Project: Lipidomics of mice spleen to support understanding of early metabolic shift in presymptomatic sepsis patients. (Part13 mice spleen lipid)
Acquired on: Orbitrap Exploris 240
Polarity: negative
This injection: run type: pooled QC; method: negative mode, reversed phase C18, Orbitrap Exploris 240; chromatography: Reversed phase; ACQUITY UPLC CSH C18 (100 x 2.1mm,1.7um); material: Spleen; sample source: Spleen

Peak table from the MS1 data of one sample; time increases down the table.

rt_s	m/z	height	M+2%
195	710.049	1.8e6	38
195	1224.273	1.6e6	65
195	567.088	1.4e6	38
195	1223.271	1.0e6	-
195	699.108	6.1e5	-
195	670.116	3.5e5	-
195	728.099	3.3e5	-
195	1278.184	3.0e5	-
195	463.095	1.1e6	23
195	593.122	7.7e5	-
195	203.074	4.8e5	-
195	589.070	3.9e5	-
195	697.110	3.4e5	-
195	697.975	2.1e5	-
196	203.087	1.4e6	-
196	1200.193	8.3e5	94
196	720.010	6.0e5	-
196	491.090	5.9e5	-
196	722.008	5.6e5	-
196	600.129	5.1e5	-
196	513.072	3.6e5	-
196	201.071	3.0e5	-
196	606.140	2.8e5	-
196	227.492	2.5e5	-
196	694.108	2.2e5	-
197	1124.187	1.8e6	94
197	607.137	1.1e6	43
197	668.032	9.6e5	-
197	598.130	9.6e5	-
197	683.006	8.4e5	-
197	599.131	6.7e5	-
197	685.003	5.3e5	-
197	721.010	4.8e5	-
197	625.030	4.7e5	58
197	658.004	4.6e5	-
197	623.109	3.9e5	101
197	719.091	3.2e5	-
197	462.116	3.1e5	-
197	701.084	2.9e5	-
197	649.130	1.4e6	-
197	693.034	7.4e5	33
197	1199.206	5.5e5	-
197	730.040	5.0e5	-
197	678.061	4.9e5	-
197	1198.203	3.3e5	-
197	618.057	3.3e5	-
197	848.058	2.7e5	-
197	829.133	2.5e5	-
197	463.114	2.4e5	-
197	695.110	2.4e5	-
198	734.018	1.5e6	-
198	748.044	5.5e5	-
198	850.056	3.7e5	-
198	755.076	3.6e5	-
198	740.016	2.3e5	-
199	744.047	1.5e6	85
199	737.017	7.8e5	-
199	738.015	7.0e5	-
199	745.116	5.0e5	-
199	645.130	3.9e5	28
199	655.067	2.6e5	-
199	882.011	2.3e5	-
199	771.991	2.1e5	-
199	862.087	1.9e5	-
199	224.027	1.9e5	-
200	206.973	1.7e6	-
200	945.980	2.0e5	-
201	731.066	1.7e6	50
201	641.107	7.2e5	47
201	935.108	6.8e5	52
201	821.115	6.4e5	-
201	822.116	5.6e5	51
201	210.950	4.9e5	-
201	256.955	4.1e5	-
201	803.106	4.0e5	46
201	221.842	3.5e5	-
201	956.010	3.2e5	104
201	938.087	2.8e5	-
201	939.082	2.8e5	25
201	757.074	2.8e5	61
201	947.978	2.6e5	64
201	221.025	2.4e5	-
201	859.090	2.2e5	-
201	215.868	2.2e5	-
201	857.093	2.0e5	-
201	966.038	2.0e5	66
201	502.137	2.0e5	-
201	671.099	1.7e6	46
201	785.092	1.3e6	-
201	797.961	1.1e6	41
201	787.070	1.1e6	50
201	795.963	9.1e5	-
201	805.992	8.0e5	79
201	707.075	5.9e5	62
201	697.108	3.7e5	-
201	833.073	3.4e5	49
201	493.242	3.1e5	-
201	706.004	2.5e5	73
201	734.098	2.3e5	55
201	299.002	2.1e5	-
202	219.845	5.1e5	-
202	681.082	2.8e5	-
202	816.020	2.3e5	43
202	833.938	2.3e5	61
202	691.971	2.0e5	28
202	841.968	2.0e5	108
204	207.837	3.3e5	-
204	205.840	2.9e5	-
204	341.049	2.2e5	-
205	621.111	1.4e6	27
205	630.007	6.7e5	92
205	640.036	6.3e5	61
205	634.001	2.1e5	-
206	734.018	1.4e6	-
206	754.076	7.0e5	-
206	755.077	6.2e5	-
206	645.130	3.3e5	-
207	297.047	1.2e6	-
207	759.005	1.0e6	66
207	373.045	4.4e5	-
207	771.111	3.5e5	-
207	796.009	3.5e5	70
207	770.032	3.3e5	-
207	814.012	2.8e5	-
207	696.149	2.7e5	-
207	773.972	2.5e5	61
207	777.084	2.5e5	-
207	824.041	2.2e5	-
207	741.153	1.9e5	-
208	593.122	1.8e6	-
208	589.070	1.3e6	30
208	203.087	1.1e6	-
208	1224.273	8.7e5	70
208	717.105	7.9e5	44
208	639.127	7.9e5	-
208	1223.270	6.5e5	-
208	743.139	6.3e5	-
208	1115.210	6.2e5	69
208	1207.260	5.3e5	-
208	699.106	4.5e5	73
208	449.043	4.5e5	-
208	1274.197	4.5e5	-
208	772.110	4.1e5	-
208	203.074	3.9e5	-
208	1205.259	3.8e5	-
208	670.116	3.8e5	-
208	596.101	3.6e5	-
208	795.089	3.4e5	57
208	642.107	3.3e5	-
208	643.105	3.2e5	-
208	201.071	3.0e5	-
208	1314.161	2.8e5	-
208	770.108	2.8e5	-
208	651.040	2.2e5	-
208	701.026	5.8e5	58
208	595.099	5.2e5	-
208	641.102	4.8e5	-
208	816.011	2.9e5	-
208	597.099	2.7e5	-
208	694.055	2.6e5	-
208	825.042	2.4e5	-
208	378.918	2.2e5	-
208	539.093	2.2e5	-
209	769.032	4.5e5	-
209	683.135	3.3e5	52
209	762.075	1.9e5	-
211	804.014	2.0e5	-
212	707.076	1.7e6	75
212	734.096	3.8e5	60
212	713.067	1.9e5	-
212	759.987	1.6e6	83
212	785.092	1.6e6	43
212	797.961	1.3e6	44
212	795.963	1.1e6	-
212	770.017	4.9e5	54
212	719.103	2.9e5	27
212	805.992	2.2e5	68
212	731.062	2.0e5	61
213	891.079	2.2e5	60
214	910.004	2.2e5	92
214	714.055	3.3e5	68
214	695.129	3.0e5	38
214	489.111	2.5e5	30
214	493.242	2.4e5	-
214	821.115	2.0e5	45
214	706.024	1.9e5	37
215	689.974	1.3e6	101
215	700.002	1.3e6	71
215	744.047	5.1e5	-
215	693.969	4.8e5	22
215	710.031	3.7e5	46
215	653.081	3.0e5	45
215	681.942	3.0e5	54
215	727.122	2.8e5	-
215	679.945	2.5e5	-
215	754.076	1.9e5	-
216	773.107	2.2e5	44
218	621.111	1.6e6	31
218	630.007	9.1e5	96
218	640.036	8.0e5	63
218	634.002	2.9e5	18
218	650.064	2.3e5	-
218	621.975	1.9e5	50
219	207.837	3.8e5	-
219	804.013	3.0e5	75
220	205.840	3.7e5	-
221	219.845	5.8e5	-
221	221.842	3.9e5	-
221	215.868	2.3e5	-
222	791.487	2.2e5	-
223	831.043	4.8e5	-
223	870.047	5.7e5	-
224	521.081	7.4e5	36
224	1444.308	5.3e5	-
224	849.122	5.3e5	-
224	833.041	5.0e5	-
224	785.095	3.7e5	-
224	869.052	3.6e5	-
224	775.064	3.3e5	-
225	865.502	1.3e6	-
225	746.167	1.3e6	49
225	763.156	1.0e6	66
225	731.065	9.4e5	49
225	709.169	8.5e5	-
225	317.072	8.1e5	-
225	710.169	8.1e5	-
225	850.123	6.3e5	-
225	431.104	5.7e5	-
225	773.186	4.8e5	-
225	841.172	4.7e5	-
225	373.045	4.5e5	-
225	201.071	4.3e5	-
225	821.111	4.3e5	-
225	790.175	3.6e5	-
225	656.159	2.8e5	-
225	248.900	2.4e5	-
225	754.177	1.5e6	-
225	813.032	1.4e6	-
225	299.044	1.4e6	-
225	507.121	1.1e6	-
225	433.102	9.6e5	-
225	203.074	9.3e5	-
225	445.084	8.9e5	-
225	391.091	7.5e5	-
225	508.122	7.4e5	-
225	845.014	6.4e5	-
225	227.493	4.6e5	-
225	867.127	4.2e5	-
225	897.083	3.5e5	-
225	570.845	3.5e5	-
225	849.008	3.1e5	-
226	745.117	6.7e5	-
226	783.096	5.9e5	-
226	447.082	4.6e5	-
226	708.172	3.4e5	-
226	310.931	3.2e5	-
227	812.100	7.4e5	-
227	823.062	6.3e5	-
227	851.122	3.7e5	-
227	834.042	3.7e5	-
227	848.008	7.6e5	-
227	565.109	4.8e5	-
227	566.109	3.0e5	-
228	443.247	9.6e5	12
228	844.013	8.2e5	-
228	647.128	6.7e5	-
228	868.049	5.1e5	-
228	878.077	3.1e5	-
228	673.117	2.8e5	-
228	749.165	2.3e5	-
229	645.130	8.7e5	-
229	754.075	8.6e5	40
229	646.131	6.6e5	-
229	716.126	4.1e5	-
229	1347.245	3.7e5	-
229	871.049	3.1e5	-
229	824.060	2.7e5	-
229	483.347	2.0e5	-
229	725.121	1.4e6	40
229	744.047	1.1e6	84
229	846.010	1.0e6	-
229	814.031	6.9e5	-
229	655.159	3.7e5	-
229	559.216	3.7e5	-
229	806.045	3.6e5	-
229	816.071	3.2e5	-
229	843.146	2.4e5	-
229	841.071	1.9e5	-
230	734.018	5.5e5	100
230	738.014	2.9e5	-
231	568.112	2.6e5	-
231	578.141	2.8e5	44
233	505.051	3.3e5	30
233	685.152	2.4e5	41
233	667.141	1.9e5	27
233	784.068	1.7e6	51
233	721.128	8.9e5	84
233	748.146	5.5e5	55
234	804.013	3.0e5	66
235	793.985	3.1e5	93
236	841.502	1.2e6	17
236	721.149	3.4e5	-
236	341.049	2.1e5	-
236	705.097	2.1e5	-
237	783.113	4.9e5	32
238	831.094	8.7e5	44
238	235.926	5.4e5	-
238	839.990	5.1e5	103
238	850.017	4.7e5	77
238	215.868	3.4e5	-
238	352.853	2.3e5	-
238	831.960	2.3e5	64
238	860.049	1.9e5	-
241	867.517	3.8e5	-
241	797.125	2.2e5	-
241	219.892	2.1e5	-
241	579.070	2.0e5	-
241	875.143	1.9e5	-
242	719.150	5.3e5	-
242	743.139	5.0e5	-
242	447.064	4.5e5	37
242	373.045	3.8e5	15
242	495.221	2.8e5	-
242	221.889	2.7e5	-
242	504.116	2.4e5	-
242	444.106	1.6e6	82
242	202.079	1.4e6	-
242	821.115	9.6e5	70
242	519.103	8.6e5	24
242	849.110	7.2e5	69
242	744.138	5.9e5	44
242	203.087	5.0e5	-
242	448.099	4.8e5	-
242	454.134	4.8e5	74
242	383.189	3.3e5	-
242	402.163	2.7e5	-
242	711.148	2.5e5	78
242	421.226	2.2e5	-
243	685.151	1.7e6	42
243	667.141	1.5e6	47
243	412.192	2.9e5	-
243	523.060	2.7e5	-
243	294.885	2.0e5	-
244	748.146	1.5e6	50
244	784.068	1.3e6	50
244	445.085	3.4e5	-
244	655.159	1.7e6	41
244	774.039	1.2e6	83
244	731.154	8.9e5	46
244	645.130	3.0e5	76
245	755.114	9.9e5	59
245	947.181	2.9e5	50
246	922.078	3.4e5	-
246	923.077	3.2e5	-
246	924.075	3.1e5	43
246	903.152	2.6e5	85
246	935.107	2.0e5	49
246	932.106	1.9e5	53
246	493.242	2.3e5	-
247	249.978	4.6e5	-
247	803.143	4.5e5	-
247	816.076	3.3e5	-
247	510.197	3.1e5	74
247	225.897	3.1e5	-
247	352.853	2.9e5	-
247	604.461	2.9e5	-
247	239.949	2.8e5	-
247	546.174	2.5e5	104
247	217.866	2.4e5	-
247	841.072	2.3e5	65
247	826.101	2.0e5	-
247	833.042	2.0e5	-
247	896.081	2.0e5	-
247	868.049	2.0e5	107
247	231.932	2.0e5	-
248	297.047	1.8e6	-
248	431.032	1.0e6	25
248	521.082	6.7e5	30
248	224.027	4.2e5	-
248	593.122	4.2e5	-
248	720.150	4.2e5	-
248	225.025	3.1e5	-
248	371.066	2.8e5	-
248	831.042	2.2e5	-
248	846.012	2.1e5	-
248	462.116	2.0e5	-
248	298.047	3.3e5	-
248	721.147	3.3e5	-
248	669.118	3.1e5	45
248	299.044	2.0e5	-
248	731.177	1.9e5	-
249	745.117	1.3e6	56
249	667.194	4.0e5	44
249	859.111	3.8e5	48
249	836.003	3.8e5	34
249	815.081	3.6e5	-
249	655.068	3.4e5	-
249	844.035	3.0e5	-
249	781.093	3.0e5	72
249	1352.248	2.8e5	48
